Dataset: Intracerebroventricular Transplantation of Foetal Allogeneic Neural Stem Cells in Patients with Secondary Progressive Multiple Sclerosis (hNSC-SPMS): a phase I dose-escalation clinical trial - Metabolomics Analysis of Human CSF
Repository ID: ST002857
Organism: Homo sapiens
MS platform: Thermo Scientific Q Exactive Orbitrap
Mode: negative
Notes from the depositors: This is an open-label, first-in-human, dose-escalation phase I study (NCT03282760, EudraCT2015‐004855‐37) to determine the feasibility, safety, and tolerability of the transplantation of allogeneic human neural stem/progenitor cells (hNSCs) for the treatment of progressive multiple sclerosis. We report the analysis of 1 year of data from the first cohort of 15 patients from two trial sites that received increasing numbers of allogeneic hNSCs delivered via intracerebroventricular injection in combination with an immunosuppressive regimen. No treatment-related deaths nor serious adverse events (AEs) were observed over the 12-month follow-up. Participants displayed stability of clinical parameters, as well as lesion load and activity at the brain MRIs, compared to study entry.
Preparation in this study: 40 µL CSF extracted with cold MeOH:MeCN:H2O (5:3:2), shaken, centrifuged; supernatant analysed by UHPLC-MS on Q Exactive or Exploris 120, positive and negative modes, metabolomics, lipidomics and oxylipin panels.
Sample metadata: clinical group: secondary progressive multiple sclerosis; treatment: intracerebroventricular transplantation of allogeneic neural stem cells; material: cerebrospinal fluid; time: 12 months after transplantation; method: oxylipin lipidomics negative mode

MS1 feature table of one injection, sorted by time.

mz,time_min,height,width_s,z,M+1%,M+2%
171.027,0.59,2.9e5,2,-,-,-
365.888,0.59,2.8e5,2,-,-,-
326.903,0.59,2.4e5,2,-,-,-
254.926,0.59,1.7e5,2,-,-,-
433.875,0.59,1.7e5,2,-,-,-
258.916,0.59,1.6e5,2,-,-,-
396.891,0.59,1.6e5,2,-,-,-
322.914,0.59,1.3e5,2,-,-,-
462.878,0.59,1.2e5,2,-,-,-
501.863,0.59,1.1e5,2,-,-,-
224.999,0.59,1.1e5,4,-,-,-
598.853,0.59,1.1e5,2,-,-,-
530.866,0.59,1.0e5,2,-,-,-
328.904,0.59,9.9e4,2,-,-,-
261.914,0.59,9.3e4,2,-,-,-
131.081,0.59,9.1e4,3,-,-,-
666.841,0.59,8.5e4,2,-,-,-
718.855,0.59,8.2e4,2,-,-,-
129.975,0.59,8.2e4,2,-,-,-
371.901,0.59,8.1e4,2,-,-,-
734.828,0.59,8.0e4,1,-,-,-
465.876,0.59,7.1e4,2,-,-,-
358.959,0.59,7.1e4,2,-,-,-
514.892,0.59,6.8e4,2,-,-,-
594.854,0.59,6.2e4,1,-,-,-
390.889,0.59,6.1e4,5,-,-,-
601.852,0.59,6.0e4,1,-,-,-
342.873,0.59,6.0e4,2,-,-,-
464.878,0.59,5.9e4,2,-,-,-
439.888,0.59,5.7e4,1,-,-,-
533.865,0.59,5.7e4,1,-,-,-
274.886,0.59,5.7e4,2,-,-,-
171.002,0.59,5.6e4,2,-,-,-
532.866,0.59,5.4e4,2,-,-,-
151.011,0.59,4.7e4,2,-,-,-
281.073,0.59,4.6e4,2,-,-,-
680.058,0.59,4.4e4,4,-,-,-
116.933,0.59,3.8e4,2,-,-,-
333.938,0.59,3.7e4,1,-,-,-
260.918,0.59,3.4e4,4,-,-,-
184.097,0.59,3.3e4,9,-,-,-
157.097,0.59,3.2e4,3,-,-,-
292.987,0.60,3.2e5,2,-,-,-
564.938,0.60,2.8e5,2,-,-,-
496.950,0.60,2.7e5,2,-,-,-
428.962,0.60,2.7e5,2,-,-,-
632.925,0.60,2.5e5,2,-,-,-
581.141,0.60,1.9e5,37,1,58,-
768.900,0.60,1.6e5,2,-,-,-
417.048,0.60,1.5e5,2,-,-,-
569.851,0.60,9.4e4,2,-,-,-
224.031,0.60,9.4e4,5,-,-,-
458.878,0.60,7.4e4,2,-,-,-
426.946,0.60,6.7e4,1,-,-,-
290.971,0.60,5.8e4,2,-,-,-
390.903,0.60,5.7e4,1,-,-,-
705.826,0.60,5.3e4,1,-,-,-
669.839,0.60,4.7e4,1,-,-,-
213.085,0.60,2.3e5,2,-,-,-
700.913,0.60,2.0e5,2,-,-,-
690.880,0.60,2.0e5,1,-,-,-
349.061,0.60,1.7e5,2,-,-,-
400.909,0.60,1.6e5,1,-,-,-
578.953,0.60,1.5e5,1,-,-,-
553.023,0.60,1.4e5,2,-,-,-
332.922,0.60,1.4e5,2,-,-,-
485.036,0.60,1.3e5,2,-,-,-
714.928,0.60,1.2e5,1,-,-,-
445.055,0.60,8.5e4,1,-,-,-
581.029,0.60,8.3e4,1,-,-,-
513.041,0.60,8.2e4,2,-,-,-
730.829,0.60,6.5e4,1,-,-,-
222.049,0.60,5.7e4,1,-,-,-
630.909,0.60,4.6e4,1,-,-,-
278.971,0.60,3.9e4,1,-,-,-
650.866,0.61,1.0e5,2,-,-,-
196.971,0.61,8.7e4,2,-,-,-
787.846,0.61,6.1e4,1,-,-,-
420.900,0.61,2.5e5,2,-,-,-
488.887,0.61,2.2e5,2,-,-,-
322.904,0.61,1.3e5,2,-,-,-
674.729,0.62,2.7e5,1,-,-,-
344.880,0.62,2.7e5,2,-,-,-
678.722,0.62,2.6e5,2,-,-,-
494.818,0.62,2.4e5,1,-,-,-
254.917,0.62,2.1e5,3,-,-,-
350.945,0.62,1.8e5,2,-,-,-
274.896,0.63,3.0e5,3,-,-,-
232.897,0.63,2.9e5,2,-,-,-
186.929,0.63,2.9e5,2,-,-,-
426.830,0.63,2.3e5,2,-,-,-
312.876,0.63,1.4e5,1,-,-,-
125.872,0.63,1.3e5,1,-,-,-
358.843,0.63,3.1e5,3,-,-,-
294.815,0.63,3.1e5,4,-,-,-
176.900,0.63,3.0e5,3,-,-,-
292.818,0.63,2.9e5,3,-,-,-
602.704,0.63,2.7e5,2,-,-,-
714.627,0.63,2.5e5,2,-,-,-
302.847,0.63,2.4e5,2,-,-,-
282.958,0.63,2.4e5,2,-,-,-
352.774,0.63,2.2e5,7,-,-,-
334.852,0.63,2.1e5,2,-,-,-
726.651,0.63,1.9e5,3,-,-,-
206.908,0.63,1.9e5,6,-,-,-
774.584,0.63,1.7e5,2,-,-,-
544.745,0.63,1.7e5,1,-,-,-
304.844,0.63,1.7e5,2,-,-,-
350.777,0.63,1.5e5,4,-,-,-
322.826,0.63,1.4e5,3,-,-,-
360.806,0.63,1.3e5,2,-,-,-
154.918,0.63,1.2e5,1,-,-,-
716.624,0.64,3.0e5,2,-,-,-
654.672,0.64,2.6e5,2,-,-,-
660.662,0.64,2.5e5,2,-,-,-
342.913,0.64,2.2e5,2,-,-,-
718.621,0.64,2.0e5,2,-,-,-
400.872,0.64,2.0e5,2,-,-,-
594.672,0.64,1.9e5,2,-,-,-
772.587,0.64,1.7e5,1,-,-,-
634.703,0.64,1.6e5,1,-,-,-
410.732,0.64,1.6e5,4,-,-,-
606.651,0.64,1.5e5,2,-,-,-
458.831,0.64,1.4e5,2,-,-,-
246.885,0.64,1.4e5,1,-,-,-
408.904,0.64,1.4e5,1,-,-,-
584.777,0.64,1.2e5,2,-,-,-
362.803,0.64,1.2e5,1,-,-,-
526.818,0.64,1.2e5,2,-,-,-
178.897,0.64,1.2e5,1,-,-,-
762.559,0.64,1.2e5,1,-,-,-
268.861,0.64,1.1e5,2,-,-,-
315.019,0.64,1.1e5,2,-,-,-
274.957,0.64,1.0e5,1,-,-,-
468.860,0.64,1.0e5,1,-,-,-
213.049,0.64,2.9e5,3,-,-,-
476.757,0.64,2.9e5,2,-,-,-
708.593,0.64,2.6e5,2,-,-,-
644.643,0.64,2.2e5,3,-,-,-
292.853,0.64,2.2e5,2,-,-,-
398.875,0.64,2.1e5,2,-,-,-
764.555,0.64,2.0e5,2,-,-,-
266.864,0.64,2.0e5,6,-,-,-
350.811,0.64,1.9e5,2,-,-,-
274.926,0.64,1.9e5,7,-,-,-
516.789,0.64,1.8e5,2,-,-,-
622.678,0.64,1.7e5,3,-,-,-
538.663,0.64,1.6e5,6,-,-,-
766.551,0.64,1.6e5,2,-,-,-
652.630,0.64,1.6e5,2,-,-,-
632.707,0.64,1.5e5,2,-,-,-
180.059,0.64,1.4e5,2,-,-,-
164.909,0.64,1.4e5,3,-,-,-
308.099,0.64,1.3e5,3,-,-,-
386.925,0.64,1.3e5,2,-,-,-
668.585,0.64,1.2e5,2,-,-,-
586.642,0.64,1.1e5,1,-,-,-
776.581,0.64,1.1e5,2,-,-,-
262.930,0.65,2.7e5,3,-,-,-
408.770,0.65,2.4e5,5,-,-,-
264.867,0.65,2.1e5,6,-,-,-
624.675,0.65,2.0e5,6,-,-,-
257.075,0.65,2.0e5,7,-,-,-
324.823,0.65,1.9e5,7,-,-,-
214.970,0.65,1.9e5,3,-,-,-
700.559,0.65,1.9e5,6,-,-,-
208.905,0.65,1.8e5,5,-,-,-
478.707,0.65,1.6e5,4,-,-,-
388.922,0.65,1.4e5,2,-,-,-
264.928,0.65,1.3e5,2,-,-,-
598.620,0.65,1.2e5,2,-,-,-
642.601,0.65,2.9e5,4,-,-,-
260.964,0.65,2.3e5,3,-,-,-
596.622,0.65,2.3e5,6,-,-,-
594.625,0.65,2.3e5,6,-,-,-
756.522,0.65,2.2e5,7,-,-,-
754.526,0.65,2.2e5,4,-,-,-
468.725,0.65,1.6e5,4,-,-,-
682.633,0.65,1.2e5,3,-,-,-
744.498,0.66,3.1e5,5,1,46,-
683.521,0.66,3.0e5,4,-,-,-
294.804,0.66,2.6e5,6,-,-,-
634.613,0.66,2.5e5,6,-,-,-
658.556,0.66,2.5e5,3,-,-,-
518.652,0.66,2.4e5,5,-,-,-
648.129,0.66,1.9e5,5,-,-,-
120.954,0.66,1.8e5,5,-,-,-
480.705,0.66,1.6e5,5,-,-,-
663.572,0.66,1.5e5,2,-,-,-
626.671,0.66,1.2e5,2,-,-,-
594.585,0.66,2.6e5,4,-,-,-
627.580,0.66,1.7e5,3,-,-,-
644.553,0.66,1.5e5,5,-,-,-
252.901,0.66,1.4e5,4,-,-,-
595.583,0.67,3.2e5,4,-,-,-
652.544,0.67,2.9e5,4,-,-,-
634.569,0.67,2.6e5,4,-,-,-
492.814,0.67,2.6e5,5,-,-,-
622.566,0.67,2.1e5,4,-,-,-
748.492,0.67,1.8e5,5,-,-,-
